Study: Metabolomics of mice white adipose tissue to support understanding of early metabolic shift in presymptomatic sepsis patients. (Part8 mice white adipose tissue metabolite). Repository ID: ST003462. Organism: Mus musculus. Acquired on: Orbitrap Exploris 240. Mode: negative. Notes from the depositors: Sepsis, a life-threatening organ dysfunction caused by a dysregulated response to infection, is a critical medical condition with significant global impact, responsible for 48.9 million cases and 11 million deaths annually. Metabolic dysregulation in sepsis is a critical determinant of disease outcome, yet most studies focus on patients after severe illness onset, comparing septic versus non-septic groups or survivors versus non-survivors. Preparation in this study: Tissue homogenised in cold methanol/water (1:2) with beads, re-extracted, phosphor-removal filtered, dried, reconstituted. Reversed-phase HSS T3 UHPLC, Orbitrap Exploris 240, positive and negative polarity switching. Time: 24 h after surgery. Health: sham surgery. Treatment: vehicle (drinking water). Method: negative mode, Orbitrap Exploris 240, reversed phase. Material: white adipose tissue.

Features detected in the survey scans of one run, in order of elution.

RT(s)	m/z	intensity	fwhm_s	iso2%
776	174.952	4.5e4	9	-
776	309.857	3.9e4	6	-
776	157.863	3.8e4	5	-
776	690.749	3.5e4	7	-
776	222.841	3.3e4	6	-
776	257.906	3.0e4	7	-
777	660.824	5.5e4	51	-
777	672.780	3.7e4	30	-
777	617.767	3.3e4	9	-
777	594.838	3.1e4	25	-
777	330.827	3.0e4	18	-
778	468.816	3.5e4	20	-
779	384.874	4.5e4	78	-
779	544.819	4.1e4	20	-
779	598.854	4.0e4	76	-
779	100.953	3.3e4	12	-
779	517.779	3.0e4	8	-
779	390.873	4.8e4	207	-
779	535.169	4.0e4	5	-
779	191.946	3.8e4	11	-
779	178.961	3.3e4	6	-
779	414.852	2.8e4	7	-
780	102.933	7.5e4	3	-
780	620.123	5.8e4	7	-
780	497.157	5.2e4	5	-
780	502.156	4.9e4	5	-
781	487.170	1.4e5	6	-
781	536.166	1.1e5	7	-
781	503.156	8.3e4	6	-
781	490.111	6.7e4	5	-
781	528.134	6.1e4	5	-
781	532.151	5.4e4	5	-
781	458.129	5.2e4	8	-
781	542.180	5.2e4	6	-
781	546.194	5.1e4	6	-
781	445.239	4.8e4	5	-
781	508.171	4.5e4	5	-
781	297.925	3.9e4	68	-
781	343.893	2.9e4	6	-
781	766.054	1.6e5	7	32
781	756.024	8.3e4	7	50
781	492.109	5.6e4	5	-
781	501.155	5.3e4	7	-
781	517.241	5.0e4	7	-
781	444.879	3.7e4	11	-
781	452.139	3.5e4	5	-
781	262.858	3.2e4	18	-
781	610.094	3.1e4	5	-
782	429.267	9.0e4	6	-
782	526.137	7.8e4	7	-
782	112.988	5.7e4	6	-
782	147.939	4.8e4	95	-
783	462.877	7.4e4	9	-
783	500.155	4.7e4	6	-
783	214.926	3.2e4	7	-
783	452.923	3.1e4	10	-
783	553.876	3.0e4	13	-
783	407.879	4.3e4	47	-
783	367.877	3.2e4	14	-
783	624.707	3.0e4	11	-
784	224.909	4.1e4	30	-
784	451.808	3.7e4	29	-
784	556.720	3.5e4	9	-
784	130.984	3.1e4	16	-
784	238.859	3.0e4	4	-
784	690.749	2.9e4	4	-
785	308.864	4.1e4	31	-
785	223.951	4.4e4	65	-
785	124.891	3.3e4	11	-
785	582.882	2.8e4	5	-
786	171.947	5.5e4	16	-
786	241.914	4.2e4	9	-
786	171.879	4.0e4	8	-
786	455.787	2.8e4	9	-
786	292.883	2.8e4	7	-
787	127.942	5.1e4	30	-
787	174.952	3.8e4	34	-
787	186.888	3.7e4	28	-
787	157.863	3.5e4	18	-
787	141.936	3.5e4	25	-
787	165.894	3.5e4	3	-
787	259.872	3.5e4	7	-
787	285.853	2.7e4	5	-
787	102.934	7.6e4	11	-
787	191.932	6.2e4	25	-
787	778.711	3.9e4	22	-
787	209.919	3.2e4	4	-
788	173.876	3.0e4	6	-
789	793.691	4.9e4	64	-
789	418.846	3.1e4	7	-
789	414.851	3.1e4	6	-
789	519.778	3.4e4	17	-
789	246.908	3.4e4	9	-
789	164.895	3.3e4	24	-
789	189.940	3.0e4	11	-
789	550.799	2.8e4	16	-
789	340.203	2.8e4	5	-
790	318.798	3.7e4	25	-
790	606.788	3.1e4	7	-
790	522.777	2.9e4	15	-
790	264.889	3.8e4	14	-
790	146.884	3.4e4	22	-
791	112.988	4.7e4	6	-
791	488.778	3.8e4	6	-
791	355.849	3.5e4	15	-
791	507.876	3.4e4	9	-
791	517.779	3.2e4	8	-
791	256.867	3.0e4	14	-
791	617.767	3.0e4	9	-
791	722.793	2.8e4	7	-
792	219.951	1.1e5	24	-
792	306.908	4.4e4	24	-
792	119.033	2.8e4	13	-
792	209.928	2.8e4	5	-
792	117.000	2.8e4	8	-
792	199.887	3.6e4	14	-
792	100.953	3.2e4	9	-
793	321.872	3.4e4	13	-
793	294.880	3.3e4	12	-
793	174.961	2.9e4	9	-
794	212.921	5.3e4	9	-
794	178.961	3.8e4	9	-
794	250.884	3.5e4	28	-
794	319.890	3.7e4	11	-
794	860.678	3.3e4	5	-
794	131.944	3.2e4	13	-
794	667.704	3.1e4	8	-
795	223.901	1.2e5	17	-
795	209.919	4.0e4	5	-
795	756.742	3.0e4	5	-
795	146.942	2.9e4	6	-
796	142.929	4.6e4	15	-
796	201.867	3.8e4	5	-
796	114.949	3.2e4	5	-
796	259.872	3.2e4	9	-
796	304.915	5.6e4	8	-
796	87.925	5.0e4	68	-
796	271.874	3.4e4	14	-
796	678.797	3.4e4	8	-
796	450.844	3.2e4	4	-
796	251.915	2.9e4	15	-
796	187.873	2.8e4	5	-
797	673.742	5.1e4	13	-
797	309.857	4.5e4	64	-
797	181.907	4.2e4	30	-
797	182.902	4.0e4	17	-
797	350.858	3.9e4	24	-
797	189.889	3.7e4	37	-
797	228.897	3.7e4	9	-
797	343.893	3.2e4	26	-
797	173.876	3.2e4	4	-
798	330.899	2.8e4	16	-
799	672.780	4.3e4	14	-
799	250.884	4.2e4	7	-
799	241.914	3.8e4	13	-
799	214.880	3.5e4	20	-
799	608.735	3.0e4	4	-
799	306.859	3.0e4	4	-
800	394.818	3.1e4	5	-
800	321.890	2.9e4	5	-
800	189.940	2.9e4	5	-
800	333.865	4.2e4	6	-
800	538.802	3.7e4	5	-
800	327.906	3.5e4	27	-
800	147.942	3.4e4	14	-
800	403.849	3.3e4	6	-
801	553.876	3.4e4	22	-
801	690.750	3.0e4	11	-
801	165.894	2.9e4	9	-
802	414.851	3.8e4	8	-
802	494.816	2.9e4	9	-
802	172.894	4.5e4	77	-
802	556.720	4.3e4	10	-
802	158.893	4.0e4	38	-
802	238.858	3.8e4	10	-
802	616.768	3.4e4	9	-
802	579.812	3.4e4	6	-
802	236.920	3.2e4	16	-
802	678.796	3.1e4	4	-
802	199.887	3.1e4	5	-
802	342.825	3.0e4	7	-
802	493.819	2.8e4	8	-
803	102.934	7.9e4	10	-
803	278.890	4.6e4	64	-
803	178.904	4.1e4	21	-
803	417.848	3.6e4	17	-
803	130.984	3.3e4	8	-
803	324.908	3.1e4	13	-
803	517.780	3.0e4	3	-
804	251.915	3.9e4	15	-
804	667.704	3.9e4	7	-
804	468.816	3.6e4	25	-
804	860.678	3.0e4	7	-
805	266.896	4.3e4	36	-
805	641.777	3.7e4	9	-
805	210.916	3.4e4	8	-
805	235.827	3.1e4	7	-
805	538.826	3.0e4	15	-
805	171.947	2.7e4	7	-
806	538.801	3.6e4	7	-
806	340.203	3.0e4	5	-
806	450.842	3.4e4	9	-
806	617.767	2.9e4	9	-
807	209.919	3.9e4	14	-
807	271.874	3.0e4	9	-
808	544.819	3.1e4	8	-
808	532.810	3.0e4	4	-
808	219.951	1.2e5	16	-
808	519.778	3.7e4	33	-
808	452.923	3.6e4	11	-
808	260.902	3.3e4	10	-
808	790.697	3.3e4	21	-
808	455.787	3.0e4	14	-
809	166.994	4.0e4	65	-
809	193.839	3.9e4	24	-
809	100.953	3.7e4	9	-
809	611.718	3.3e4	10	-
809	433.872	3.3e4	5	-
809	187.097	3.2e4	23	-
809	404.954	3.0e4	9	-
810	410.812	4.9e4	180	-
810	365.884	3.9e4	51	-
810	594.838	3.3e4	19	-
810	136.872	3.1e4	11	-
810	728.811	2.8e4	5	-
810	206.855	4.5e4	58	-
810	119.033	3.4e4	5	-
810	367.877	3.4e4	31	-
810	539.826	3.3e4	11	-
810	319.890	3.0e4	16	-
810	579.813	2.9e4	5	-
811	462.878	7.4e4	22	-
811	164.895	3.7e4	14	-
811	276.896	3.7e4	29	-
812	290.890	4.5e4	60	-
812	186.934	4.1e4	45	-
812	318.798	4.0e4	18	-
812	147.935	3.2e4	39	-
812	248.922	3.2e4	16	-
812	259.872	3.0e4	6	-
812	678.796	3.0e4	7	-
812	690.749	2.9e4	10	-
813	673.742	4.4e4	63	-
813	550.800	3.3e4	21	-
813	203.074	3.2e4	12	-
813	165.894	3.0e4	5	-
813	176.949	3.7e4	34	-
813	182.902	3.5e4	11	-
813	451.808	3.2e4	9	-
813	342.825	3.2e4	11	-
814	223.902	1.5e5	92	-
814	121.923	5.0e4	80	-
814	266.896	4.3e4	10	-
814	274.960	4.2e4	102	-
814	250.884	3.5e4	10	-
814	86.947	2.8e4	12	-
815	667.705	3.3e4	5	-
815	214.880	3.3e4	15	-
815	199.894	3.1e4	5	-
815	215.862	2.9e4	5	-
815	136.906	3.6e4	36	-
816	238.858	4.7e4	29	-
816	162.934	4.1e4	72	-
816	294.880	3.9e4	54	-
817	102.934	7.0e4	7	-
817	437.814	3.4e4	18	-
817	464.803	4.9e4	18	-
817	403.850	3.7e4	7	-
817	157.863	3.3e4	22	-
817	256.920	3.2e4	12	-
817	190.923	3.1e4	8	-
817	128.871	2.9e4	7	-
817	193.997	2.8e4	14	-
818	468.817	4.3e4	11	-
818	208.977	3.8e4	10	-
818	355.849	3.2e4	20	-
819	241.914	4.2e4	14	-
819	314.848	3.3e4	9	-
819	538.826	3.1e4	12	-
819	261.881	2.9e4	5	-
819	669.750	4.4e4	54	-
819	168.836	3.4e4	16	-
819	271.874	3.2e4	9	-
819	553.876	3.1e4	20	-
819	236.920	2.8e4	51	-
820	264.889	3.8e4	71	-
820	328.890	3.7e4	11	-
820	262.858	2.9e4	22	-
820	611.718	2.8e4	4	-
821	452.923	3.4e4	8	-
821	535.807	3.0e4	5	-
821	343.893	2.9e4	7	-
821	463.890	2.9e4	5	-
821	462.877	5.7e4	5	-
821	146.884	3.8e4	11	-
821	218.868	2.9e4	11	-
822	154.974	4.2e4	85	-
822	407.879	3.3e4	9	-
822	101.981	3.2e4	5	-
822	327.906	3.2e4	13	-
822	363.882	2.8e4	9	-
823	191.946	3.6e4	19	-
823	117.000	3.3e4	47	-
823	541.824	3.2e4	5	-
823	102.934	7.8e4	9	-
823	178.904	3.8e4	17	-
823	246.908	3.8e4	8	-
823	450.843	3.5e4	5	-
823	748.724	3.3e4	10	-
823	173.876	2.8e4	15	-
823	167.923	2.8e4	11	-
824	617.768	3.9e4	14	-
824	181.908	3.7e4	5	-
824	190.924	3.1e4	4	-
825	464.803	4.3e4	23	-
825	611.718	3.8e4	9	-
825	437.814	3.8e4	11	-
825	142.929	2.8e4	7	-
825	641.777	3.0e4	5	-
825	146.942	2.9e4	7	-
825	667.705	2.8e4	4	-
826	342.854	4.2e4	78	-
826	114.949	3.6e4	22	-
826	384.874	3.4e4	7	-
826	260.902	3.4e4	11	-
826	174.952	3.0e4	12	-
826	130.939	2.9e4	14	-
827	219.951	1.2e5	18	-
827	241.914	7.2e4	3	-
827	312.836	5.8e4	6	-
827	285.853	4.5e4	37	-
827	284.878	3.8e4	11	-
827	464.164	3.8e4	32	-
827	474.781	3.6e4	30	-
827	202.929	3.0e4	7	-
827	131.944	2.9e4	11	-
827	357.922	4.5e4	208	-
827	398.887	3.7e4	12	-
827	276.896	3.7e4	11	-
827	466.796	3.6e4	22	-
828	522.776	3.1e4	33	-
828	227.887	2.9e4	4	-
829	302.874	4.3e4	141	-
829	550.800	3.8e4	24	-
829	507.876	3.6e4	20	-
829	236.879	3.6e4	7	-
829	325.907	3.6e4	56	-
829	141.936	3.4e4	37	-
829	556.720	3.2e4	21	-
829	481.792	3.1e4	5	-
829	306.908	3.0e4	16	-
829	535.807	3.0e4	20	-
829	257.906	2.9e4	6	-
829	186.934	4.0e4	10	-
829	616.769	3.5e4	6	-
829	101.981	3.5e4	19	-
830	102.934	6.8e4	5	-
830	250.884	3.5e4	7	-
830	130.984	3.2e4	5	-
831	102.957	3.1e4	7	-
831	594.838	2.9e4	10	-
831	608.736	2.8e4	3	-
831	672.780	4.2e4	27	-
831	860.677	3.6e4	17	-
831	790.696	3.6e4	11	-
831	532.810	3.2e4	5	-
831	450.843	2.9e4	19	-
831	539.826	2.9e4	14	-
832	462.878	7.4e4	8	-
832	155.897	4.3e4	27	-
832	318.798	4.0e4	33	-
832	451.808	4.0e4	34	-
832	452.923	3.3e4	7	-
832	189.889	3.3e4	8	-
832	204.974	3.1e4	13	-
832	215.862	2.8e4	7	-
833	216.871	4.2e4	24	-
833	778.711	3.9e4	10	-
833	463.890	3.7e4	23	-
833	340.203	3.3e4	29	-
834	657.717	3.4e4	21	-
834	266.897	3.2e4	13	-
834	204.897	2.8e4	7	-
834	342.825	3.0e4	4	-
834	86.947	3.0e4	11	-
835	126.874	5.2e4	66	-
835	333.864	3.3e4	11	-
835	136.872	3.1e4	5	-
835	343.893	3.0e4	18	-
836	667.704	3.0e4	7	-
836	259.872	4.9e4	7	-
836	174.952	4.1e4	7	-
836	426.829	4.0e4	8	-
836	417.850	3.9e4	7	-
836	350.858	3.7e4	13	-
836	165.894	3.6e4	5	-
837	297.925	3.6e4	8	-
837	679.705	3.2e4	9	-
837	285.853	2.9e4	9	-
838	102.934	7.0e4	9	-
